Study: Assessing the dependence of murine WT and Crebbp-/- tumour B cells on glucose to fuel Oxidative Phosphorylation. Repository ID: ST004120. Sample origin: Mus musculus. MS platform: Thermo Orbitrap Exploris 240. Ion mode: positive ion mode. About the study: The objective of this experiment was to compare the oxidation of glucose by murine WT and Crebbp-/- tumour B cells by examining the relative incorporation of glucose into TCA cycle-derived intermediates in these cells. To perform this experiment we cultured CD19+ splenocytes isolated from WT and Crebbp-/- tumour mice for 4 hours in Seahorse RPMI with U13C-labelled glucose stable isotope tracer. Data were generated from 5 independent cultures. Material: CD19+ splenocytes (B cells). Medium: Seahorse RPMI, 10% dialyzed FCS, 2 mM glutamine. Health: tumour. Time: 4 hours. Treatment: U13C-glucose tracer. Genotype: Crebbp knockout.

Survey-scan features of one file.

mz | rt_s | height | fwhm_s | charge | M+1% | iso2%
389.097 | 511 | 1.4e5 | 9 | - | - | -
289.052 | 511 | 1.4e5 | 7 | - | - | -
569.210 | 511 | 9.7e4 | 7 | - | - | -
866.684 | 511 | 7.7e4 | 11 | - | - | -
169.097 | 511 | 6.6e4 | 22 | - | - | -
212.078 | 511 | 6.2e4 | 12 | - | - | -
333.028 | 511 | 6.1e4 | 6 | - | - | -
559.158 | 512 | 5.1e5 | 12 | 1 | 24 | 10
358.122 | 512 | 4.5e5 | 7 | 1 | 14 | -
637.136 | 512 | 1.4e5 | 7 | 1 | 25 | -
90.055 | 512 | 7.7e4 | 25 | - | - | -
547.229 | 512 | 6.6e4 | 7 | - | - | -
157.097 | 512 | 6.2e4 | 41 | - | - | -
306.076 | 512 | 5.0e4 | 14 | - | - | -
336.140 | 513 | 4.4e5 | 7 | 1 | 14 | -
245.113 | 513 | 4.1e5 | 9 | - | - | -
564.175 | 513 | 2.4e5 | 11 | - | - | -
822.434 | 513 | 7.6e4 | 7 | - | - | -
642.153 | 513 | 6.2e4 | 7 | - | - | -
367.102 | 513 | 6.2e4 | 15 | - | - | -
128.082 | 514 | 1.4e5 | 43 | - | - | -
211.169 | 514 | 5.5e4 | 185 | - | - | -
156.077 | 515 | 8.5e5 | 28 | - | - | -
212.089 | 515 | 4.5e5 | 12 | - | - | -
382.201 | 515 | 2.8e5 | 40 | - | - | -
316.162 | 515 | 1.1e5 | 19 | - | - | -
110.071 | 515 | 8.5e4 | 22 | - | - | -
866.838 | 515 | 7.9e4 | 19 | - | - | -
250.051 | 516 | 1.0e6 | 37 | - | - | -
656.253 | 516 | 1.8e5 | 18 | - | - | -
511.733 | 516 | 1.4e5 | 16 | 2 | 45 | -
228.037 | 516 | 8.1e4 | 14 | - | - | -
252.049 | 516 | 7.0e4 | 18 | - | - | -
358.163 | 516 | 5.8e4 | 24 | - | - | -
118.086 | 517 | 6.6e5 | 6 | - | - | -
212.139 | 517 | 8.2e4 | 9 | - | - | -
616.288 | 517 | 5.7e4 | 28 | - | - | -
227.164 | 517 | 5.2e4 | 156 | - | - | -
241.155 | 518 | 3.3e5 | 494 | - | - | -
178.123 | 518 | 1.9e5 | 64 | - | - | -
212.106 | 518 | 1.6e5 | 16 | - | - | -
438.379 | 518 | 8.4e4 | 20 | - | - | -
216.066 | 518 | 8.1e4 | 35 | - | - | -
157.080 | 518 | 6.3e4 | 28 | - | - | -
421.174 | 518 | 6.2e4 | 32 | - | - | -
255.196 | 518 | 6.1e4 | 14 | - | - | -
405.190 | 518 | 5.9e4 | 15 | - | - | -
235.000 | 518 | 5.8e4 | 14 | - | - | -
425.363 | 518 | 5.7e4 | 34 | - | - | -
419.316 | 518 | 5.6e4 | 148 | - | - | -
219.022 | 518 | 5.1e4 | 14 | - | - | -
461.139 | 519 | 1.8e5 | 21 | - | - | -
251.054 | 519 | 8.2e4 | 28 | - | - | -
427.154 | 519 | 5.8e4 | 16 | - | - | -
502.728 | 520 | 9.8e4 | 15 | 2 | 41 | -
92.071 | 520 | 9.2e4 | 41 | - | - | -
600.284 | 520 | 7.2e4 | 26 | - | - | -
685.204 | 520 | 5.4e4 | 49 | - | - | -
804.923 | 520 | 5.1e4 | 7 | - | - | -
489.115 | 521 | 2.4e5 | 9 | - | - | -
397.184 | 521 | 1.3e5 | 19 | - | - | -
176.092 | 521 | 8.1e4 | 42 | - | - | -
888.788 | 521 | 7.1e4 | 15 | - | - | -
89.071 | 521 | 6.0e4 | 32 | - | - | -
889.121 | 521 | 5.3e4 | 13 | - | - | -
205.082 | 521 | 2.9e5 | 9 | 1 | 12 | 22
406.189 | 521 | 2.6e5 | 17 | 2 | 36 | -
339.621 | 521 | 1.3e5 | 16 | - | - | -
494.131 | 521 | 5.9e4 | 7 | - | - | -
275.091 | 522 | 9.3e4 | 26 | - | - | -
405.200 | 523 | 4.3e5 | 28 | 1 | 23 | -
610.233 | 523 | 1.7e5 | 11 | 1 | 29 | -
866.530 | 523 | 1.1e5 | 3 | - | - | -
866.607 | 523 | 8.0e4 | 8 | - | - | -
298.097 | 523 | 7.4e4 | 23 | - | - | -
560.079 | 523 | 6.7e4 | 10 | - | - | -
565.096 | 523 | 6.3e4 | 7 | - | - | -
582.273 | 523 | 6.1e4 | 28 | - | - | -
804.995 | 523 | 5.9e4 | 13 | - | - | -
100.074 | 523 | 5.0e4 | 50 | - | - | -
231.098 | 524 | 3.7e5 | 9 | 1 | 15 | -
403.158 | 524 | 1.1e5 | 17 | - | - | -
402.155 | 524 | 1.1e5 | 16 | - | - | -
866.917 | 524 | 8.7e4 | 10 | - | - | -
256.059 | 524 | 6.8e4 | 24 | - | - | -
343.165 | 524 | 6.7e4 | 16 | - | - | -
165.147 | 524 | 5.4e4 | 64 | - | - | -
431.073 | 525 | 1.3e5 | 8 | - | - | -
290.035 | 525 | 1.1e5 | 22 | - | - | -
442.185 | 525 | 6.7e4 | 10 | - | - | -
588.234 | 526 | 1.1e5 | 15 | - | - | -
261.121 | 526 | 7.7e4 | 32 | - | - | -
194.102 | 526 | 6.1e4 | 37 | - | - | -
325.043 | 527 | 1.6e5 | 9 | - | - | -
330.060 | 527 | 1.4e5 | 8 | - | - | -
191.066 | 527 | 1.0e5 | 7 | - | - | -
250.093 | 527 | 9.2e4 | 16 | - | - | -
255.064 | 527 | 8.8e4 | 7 | - | - | -
240.142 | 527 | 8.0e4 | 44 | - | - | -
347.025 | 527 | 5.2e4 | 10 | - | - | -
301.081 | 528 | 2.8e5 | 8 | - | - | -
377.146 | 528 | 1.2e5 | 17 | - | - | -
336.181 | 528 | 7.2e4 | 78 | - | - | -
166.975 | 528 | 5.6e4 | 23 | - | - | -
252.049 | 528 | 5.6e4 | 21 | - | - | -
805.065 | 528 | 5.4e4 | 10 | - | - | -
302.084 | 529 | 1.0e5 | 8 | - | - | -
193.095 | 529 | 9.9e4 | 30 | - | - | -
238.107 | 529 | 7.4e4 | 36 | - | - | -
320.075 | 529 | 7.1e4 | 7 | - | - | -
212.034 | 529 | 6.6e4 | 24 | - | - | -
303.088 | 529 | 5.2e4 | 7 | - | - | -
298.071 | 530 | 8.2e4 | 7 | - | - | -
128.954 | 530 | 6.9e4 | 22 | - | - | -
658.073 | 530 | 6.2e4 | 5 | - | - | -
194.085 | 531 | 8.3e5 | 6 | - | - | -
614.109 | 531 | 3.5e5 | 9 | 1 | 24 | 28
97.991 | 531 | 2.4e5 | 37 | - | - | -
641.108 | 531 | 1.4e5 | 7 | - | - | -
372.190 | 531 | 7.6e4 | 17 | - | - | -
618.123 | 531 | 7.2e4 | 7 | - | - | -
611.100 | 531 | 6.9e4 | 8 | - | - | -
635.088 | 531 | 6.4e4 | 9 | - | - | -
96.957 | 531 | 6.2e4 | 23 | - | - | -
452.119 | 531 | 5.8e4 | 9 | - | - | -
227.200 | 531 | 5.2e4 | 125 | - | - | -
241.031 | 532 | 5.3e5 | 9 | 1 | 9 | 10
608.089 | 532 | 2.5e5 | 8 | 1 | 22 | 17
613.106 | 532 | 2.0e5 | 7 | - | - | -
123.040 | 532 | 1.7e5 | 33 | - | - | -
636.092 | 532 | 1.5e5 | 7 | - | - | -
263.013 | 532 | 1.1e5 | 10 | - | - | -
630.071 | 532 | 9.6e4 | 9 | - | - | -
631.136 | 532 | 8.7e4 | 10 | - | - | -
98.071 | 532 | 8.2e4 | 18 | - | - | -
636.152 | 532 | 7.6e4 | 8 | - | - | -
276.119 | 532 | 6.4e4 | 8 | - | - | -
625.116 | 532 | 6.1e4 | 7 | - | - | -
406.222 | 532 | 5.6e4 | 38 | - | - | -
265.118 | 532 | 5.1e4 | 27 | - | - | -
619.126 | 533 | 3.1e5 | 8 | - | - | -
106.086 | 533 | 6.4e4 | 71 | - | - | -
183.102 | 533 | 5.8e4 | 38 | - | - | -
291.069 | 534 | 1.4e5 | 25 | - | - | -
486.281 | 534 | 9.4e4 | 23 | - | - | -
184.156 | 534 | 8.1e4 | 23 | - | - | -
383.205 | 534 | 5.5e4 | 18 | - | - | -
118.086 | 535 | 9.4e5 | 18 | - | - | -
101.095 | 535 | 2.9e5 | 142 | - | - | -
139.018 | 535 | 1.8e5 | 32 | - | - | -
866.761 | 535 | 6.8e4 | 10 | - | - | -
274.057 | 535 | 5.9e4 | 21 | - | - | -
206.102 | 535 | 5.8e4 | 39 | - | - | -
143.082 | 535 | 5.4e4 | 24 | - | - | -
241.049 | 536 | 1.2e5 | 7 | - | - | -
246.134 | 536 | 7.6e4 | 40 | - | - | -
232.118 | 536 | 6.9e4 | 44 | - | - | -
587.750 | 536 | 5.7e4 | 29 | - | - | -
258.153 | 536 | 5.3e4 | 26 | - | - | -
450.019 | 537 | 5.4e5 | 7 | 1 | 10 | 10
472.001 | 537 | 1.3e5 | 7 | - | - | -
491.033 | 537 | 7.5e4 | 7 | - | - | -
477.017 | 537 | 5.8e4 | 6 | - | - | -
455.036 | 537 | 2.7e5 | 7 | 1 | 31 | -
432.050 | 537 | 1.5e5 | 7 | - | - | -
506.014 | 537 | 1.0e5 | 8 | - | - | -
661.107 | 537 | 8.7e4 | 7 | - | - | -
199.133 | 537 | 5.5e4 | 28 | - | - | -
240.123 | 537 | 5.1e4 | 18 | - | - | -
527.996 | 537 | 5.1e4 | 6 | - | - | -
357.123 | 538 | 2.1e5 | 16 | - | - | -
235.112 | 538 | 9.8e4 | 13 | - | - | -
445.196 | 538 | 5.8e4 | 11 | - | - | -
450.213 | 539 | 8.3e5 | 11 | 1 | 29 | 21
118.086 | 539 | 6.3e5 | 5 | - | - | -
238.122 | 539 | 4.1e5 | 11 | - | - | -
234.108 | 539 | 2.1e5 | 10 | - | - | -
241.986 | 539 | 7.9e4 | 8 | - | - | -
596.055 | 539 | 6.8e4 | 4 | - | - | -
97.040 | 539 | 5.2e4 | 141 | - | - | -
569.056 | 540 | 3.8e5 | 11 | - | - | -
175.123 | 540 | 3.4e5 | 198 | - | - | -
574.073 | 540 | 1.8e5 | 10 | - | - | -
185.990 | 540 | 1.6e5 | 7 | - | - | -
591.038 | 540 | 1.2e5 | 6 | - | - | -
571.062 | 540 | 6.8e4 | 6 | - | - | -
468.017 | 540 | 5.5e4 | 7 | - | - | -
446.200 | 540 | 5.1e4 | 7 | - | - | -
164.008 | 541 | 6.5e5 | 7 | - | - | -
447.203 | 541 | 3.0e5 | 11 | 1 | 41 | -
375.096 | 541 | 2.6e5 | 6 | - | - | -
327.009 | 541 | 1.9e5 | 8 | - | - | -
364.994 | 541 | 1.3e5 | 6 | - | - | -
449.210 | 541 | 1.3e5 | 10 | - | - | -
516.115 | 541 | 1.2e5 | 7 | - | - | -
198.124 | 541 | 8.0e4 | 36 | - | - | -
188.092 | 541 | 6.6e4 | 16 | - | - | -
184.068 | 541 | 5.8e4 | 9 | - | - | -
326.997 | 541 | 5.5e4 | 4 | - | - | -
391.061 | 541 | 5.2e4 | 6 | - | - | -
212.089 | 542 | 5.7e5 | 18 | - | - | -
136.062 | 542 | 2.2e5 | 18 | - | - | -
221.000 | 542 | 2.0e5 | 7 | - | - | -
488.003 | 542 | 1.2e5 | 6 | - | - | -
715.092 | 542 | 1.1e5 | 6 | - | - | -
212.138 | 542 | 8.8e4 | 11 | - | - | -
342.975 | 542 | 8.1e4 | 5 | - | - | -
776.172 | 542 | 6.5e4 | 4 | - | - | -
323.175 | 542 | 5.8e4 | 6 | - | - | -
283.227 | 542 | 5.1e4 | 51 | - | - | -
305.027 | 543 | 8.6e5 | 8 | 1 | 6 | -
446.047 | 543 | 4.8e5 | 6 | - | - | -
343.012 | 543 | 4.0e5 | 6 | - | - | -
466.021 | 543 | 3.4e5 | 6 | - | - | -
220.004 | 543 | 3.4e5 | 7 | - | - | -
710.075 | 543 | 2.6e5 | 7 | - | - | -
462.012 | 543 | 2.4e5 | 5 | - | - | -
587.066 | 543 | 2.0e5 | 6 | - | - | -
635.153 | 543 | 1.8e5 | 6 | - | - | -
847.122 | 543 | 1.6e5 | 4 | - | - | -
320.992 | 543 | 1.4e5 | 6 | - | - | -
262.103 | 543 | 1.3e5 | 10 | - | - | -
446.034 | 543 | 1.3e5 | 5 | - | - | -
728.086 | 543 | 1.2e5 | 5 | - | - | -
730.049 | 543 | 1.2e5 | 4 | - | - | -
205.022 | 543 | 1.0e5 | 6 | - | - | -
603.031 | 543 | 9.9e4 | 5 | - | - | -
587.053 | 543 | 9.1e4 | 4 | - | - | -
468.028 | 543 | 9.0e4 | 6 | - | - | -
851.094 | 543 | 9.0e4 | 6 | - | - | -
212.083 | 543 | 7.6e4 | 13 | - | - | -
158.081 | 543 | 6.5e4 | 42 | - | - | -
575.076 | 543 | 6.0e4 | 9 | - | - | -
576.077 | 543 | 5.9e4 | 6 | - | - | -
717.097 | 543 | 5.8e4 | 6 | - | - | -
554.100 | 543 | 5.3e4 | 5 | - | - | -
136.087 | 543 | 5.0e4 | 18 | - | - | -
565.084 | 544 | 9.4e5 | 6 | 1 | 11 | -
706.103 | 544 | 4.7e5 | 5 | - | - | -
494.133 | 544 | 4.2e5 | 6 | 1 | 13 | -
431.092 | 544 | 1.9e5 | 6 | - | - | -
607.040 | 544 | 1.6e5 | 4 | - | - | -
325.092 | 544 | 1.5e5 | 7 | - | - | -
589.030 | 544 | 9.0e4 | 5 | - | - | -
570.059 | 544 | 6.7e4 | 7 | - | - | -
443.038 | 544 | 5.7e4 | 4 | - | - | -
380.174 | 544 | 5.3e4 | 19 | - | - | -
209.154 | 544 | 5.3e4 | 42 | - | - | -
215.094 | 545 | 3.0e5 | 18 | - | - | -
559.158 | 545 | 2.8e5 | 9 | - | - | -
564.175 | 545 | 1.6e5 | 9 | 1 | 33 | -
370.234 | 545 | 8.0e4 | 86 | - | - | -
830.032 | 545 | 5.1e4 | 9 | - | - | -
262.144 | 545 | 5.1e4 | 41 | - | - | -
422.979 | 546 | 2.5e5 | 5 | - | - | -
545.987 | 546 | 1.8e5 | 5 | - | - | -
687.007 | 546 | 1.2e5 | 5 | - | - | -
247.094 | 546 | 7.5e4 | 8 | - | - | -
146.980 | 546 | 7.0e4 | 26 | - | - | -
639.125 | 547 | 4.1e5 | 5 | 1 | 23 | -
212.090 | 547 | 2.8e5 | 6 | - | - | -
299.970 | 547 | 2.5e5 | 4 | - | - | -
644.142 | 547 | 1.7e5 | 5 | 1 | 37 | -
457.927 | 547 | 1.1e5 | 5 | - | - | -
502.945 | 548 | 3.7e5 | 5 | - | - | -
379.936 | 548 | 3.5e5 | 5 | - | - | -
557.880 | 548 | 1.0e5 | 4 | - | - | -
655.857 | 548 | 6.9e4 | 5 | - | - | -
571.881 | 548 | 6.5e4 | 3 | - | - | -
481.885 | 549 | 2.1e5 | 6 | - | - | -
599.836 | 549 | 1.1e5 | 7 | - | - | -
337.980 | 549 | 1.0e5 | 6 | - | - | -
240.003 | 549 | 8.4e4 | 5 | - | - | -
443.943 | 549 | 7.3e4 | 9 | - | - | -
213.988 | 550 | 5.9e4 | 12 | - | - | -
196.961 | 551 | 3.5e5 | 10 | - | - | -
98.984 | 551 | 3.0e5 | 8 | - | - | -
400.901 | 551 | 2.0e5 | 13 | - | - | -
392.915 | 551 | 1.9e5 | 13 | - | - | -
294.938 | 551 | 1.3e5 | 11 | - | - | -
605.896 | 551 | 1.1e5 | 10 | - | - | -
311.965 | 551 | 1.0e5 | 14 | - | - | -
116.011 | 552 | 2.2e5 | 11 | - | - | -
507.918 | 552 | 1.7e5 | 10 | - | - | -
409.942 | 552 | 1.3e5 | 10 | - | - | -
490.892 | 552 | 1.2e5 | 10 | - | - | -
588.869 | 552 | 9.6e4 | 11 | - | - | -
319.092 | 552 | 7.1e4 | 10 | - | - | -
399.904 | 552 | 5.3e4 | 10 | - | - | -
636.760 | 552 | 5.2e4 | 11 | - | - | -
653.787 | 553 | 1.1e5 | 13 | - | - | -
620.800 | 553 | 5.4e4 | 12 | - | - | -
703.873 | 554 | 8.2e4 | 9 | - | - | -
801.850 | 554 | 5.3e4 | 13 | - | - | -
433.887 | 555 | 7.8e5 | 21 | - | - | -
556.794 | 556 | 1.2e5 | 21 | - | - | -
658.742 | 556 | 8.7e4 | 15 | - | - | -
98.071 | 557 | 3.0e5 | 4 | - | - | -
514.838 | 557 | 2.4e5 | 24 | - | - | -
531.864 | 557 | 1.9e5 | 24 | - | - | -
103.087 | 557 | 1.6e5 | 4 | - | - | -
85.076 | 557 | 1.3e5 | 5 | - | - | -
279.686 | 557 | 1.0e5 | 11 | 2 | 42 | -
418.857 | 557 | 7.9e4 | 18 | - | - | -
101.071 | 557 | 6.1e4 | 64 | - | - | -
353.921 | 559 | 1.9e5 | 32 | - | - | -
218.943 | 559 | 7.5e4 | 28 | - | - | -
438.843 | 560 | 7.9e5 | 23 | 1 | 5 | -
336.894 | 560 | 6.5e5 | 30 | 1 | 6 | 3
573.820 | 560 | 1.4e5 | 22 | - | - | -
654.771 | 561 | 1.9e5 | 24 | - | - | -
528.839 | 561 | 1.9e5 | 34 | - | - | -
578.776 | 561 | 1.0e5 | 25 | - | - | -
132.066 | 561 | 8.2e4 | 4 | - | - | -
612.814 | 561 | 7.0e4 | 18 | - | - | -
536.819 | 562 | 8.3e4 | 25 | - | - | -
151.097 | 562 | 6.1e4 | 29 | - | - | -
447.068 | 562 | 6.3e5 | 8 | 1 | 12 | 5
324.059 | 562 | 2.0e5 | 16 | - | - | -
452.085 | 562 | 1.6e5 | 8 | - | - | -
629.841 | 562 | 9.9e4 | 25 | - | - | -
302.139 | 562 | 5.2e4 | 112 | - | - | -
414.897 | 563 | 1.0e5 | 25 | - | - | -
120.966 | 563 | 7.0e4 | 35 | - | - | -
631.150 | 564 | 1.0e5 | 8 | - | - | -
540.834 | 564 | 8.9e4 | 23 | - | - | -
640.180 | 564 | 7.2e4 | 7 | - | - | -
100.074 | 564 | 5.7e4 | 12 | - | - | -
95.061 | 566 | 9.2e5 | 11 | - | - | -
626.816 | 566 | 8.2e4 | 26 | - | - | -
460.825 | 567 | 1.6e5 | 23 | - | - | -
414.884 | 568 | 3.6e5 | 35 | - | - | -
358.876 | 569 | 2.8e5 | 27 | - | - | -
649.930 | 569 | 9.1e4 | 21 | - | - | -
338.342 | 569 | 6.4e4 | 86 | - | - | -
460.868 | 569 | 5.1e4 | 17 | - | - | -
430.862 | 570 | 3.6e5 | 36 | - | - | -
676.753 | 570 | 8.5e4 | 25 | - | - | -
476.827 | 570 | 7.3e4 | 32 | - | - | -
396.861 | 570 | 6.1e4 | 28 | - | - | -
648.798 | 570 | 5.5e4 | 27 | - | - | -
570.795 | 571 | 8.4e4 | 21 | - | - | -
373.912 | 572 | 1.0e5 | 62 | - | - | -
634.798 | 572 | 7.3e4 | 20 | - | - | -
550.821 | 573 | 6.6e4 | 20 | - | - | -
436.879 | 573 | 6.2e4 | 24 | - | - | -
416.874 | 573 | 5.9e4 | 10 | - | - | -
554.817 | 573 | 5.2e4 | 20 | - | - | -
338.902 | 574 | 7.6e4 | 22 | - | - | -
527.995 | 575 | 5.9e4 | 24 | - | - | -
590.109 | 575 | 5.2e5 | 8 | 1 | 14 | 20
595.126 | 575 | 4.2e5 | 8 | 1 | 14 | 9
405.010 | 575 | 3.1e5 | 9 | 1 | 12 | 10
595.065 | 575 | 1.3e5 | 7 | - | - | -
671.060 | 575 | 1.2e5 | 7 | - | - | -
600.081 | 575 | 1.1e5 | 8 | - | - | -
589.106 | 575 | 7.8e4 | 7 | - | - | -
676.076 | 575 | 7.2e4 | 8 | - | - | -
594.123 | 575 | 6.8e4 | 7 | - | - | -
241.216 | 575 | 5.6e4 | 195 | - | - | -
639.125 | 575 | 5.2e4 | 56 | - | - | -
410.026 | 576 | 2.0e5 | 15 | - | - | -
332.885 | 576 | 9.8e4 | 61 | - | - | -
587.099 | 576 | 7.1e4 | 9 | - | - | -
436.866 | 577 | 9.0e4 | 28 | - | - | -
498.809 | 577 | 5.2e4 | 30 | - | - | -
194.085 | 578 | 8.1e5 | 20 | - | - | -
118.086 | 578 | 7.4e5 | 43 | - | - | -
452.844 | 578 | 9.7e4 | 51 | - | - | -
291.130 | 578 | 9.0e4 | 6 | - | - | -
215.094 | 579 | 1.6e5 | 8 | - | - | -
186.016 | 579 | 5.1e4 | 5 | - | - | -
240.925 | 580 | 1.3e5 | 29 | - | - | -
478.835 | 580 | 8.6e4 | 20 | - | - | -
357.934 | 581 | 9.5e4 | 40 | - | - | -
212.052 | 581 | 7.1e4 | 44 | - | - | -
416.873 | 581 | 5.1e4 | 32 | - | - | -
432.008 | 582 | 5.6e4 | 13 | - | - | -
194.085 | 584 | 9.7e5 | 4 | - | - | -
364.065 | 584 | 4.2e5 | 9 | - | - | -
427.053 | 584 | 2.4e5 | 11 | - | - | -
369.082 | 584 | 1.1e5 | 9 | - | - | -
426.992 | 584 | 8.6e4 | 11 | - | - | -
422.036 | 585 | 2.5e5 | 19 | 1 | 14 | -
386.047 | 585 | 6.4e4 | 10 | - | - | -
610.997 | 586 | 7.3e4 | 19 | - | - | -
703.957 | 586 | 5.9e4 | 13 | - | - | -
212.100 | 587 | 5.3e5 | 40 | - | - | -
212.088 | 587 | 4.9e5 | 21 | - | - | -
605.980 | 587 | 1.6e5 | 12 | 1 | 18 | -
576.016 | 587 | 9.6e4 | 17 | 1 | 43 | -
212.137 | 587 | 8.5e4 | 26 | - | - | -
258.663 | 587 | 7.9e4 | 18 | - | - | -
366.211 | 587 | 6.8e4 | 100 | - | - | -
618.074 | 587 | 4.5e5 | 31 | - | - | -
535.002 | 587 | 2.3e5 | 18 | 1 | 30 | 12
512.017 | 587 | 1.7e5 | 17 | - | - | -
384.221 | 587 | 1.7e5 | 339 | - | - | -
213.092 | 587 | 1.6e5 | 96 | - | - | -
719.091 | 587 | 1.5e5 | 17 | 1 | 21 | -
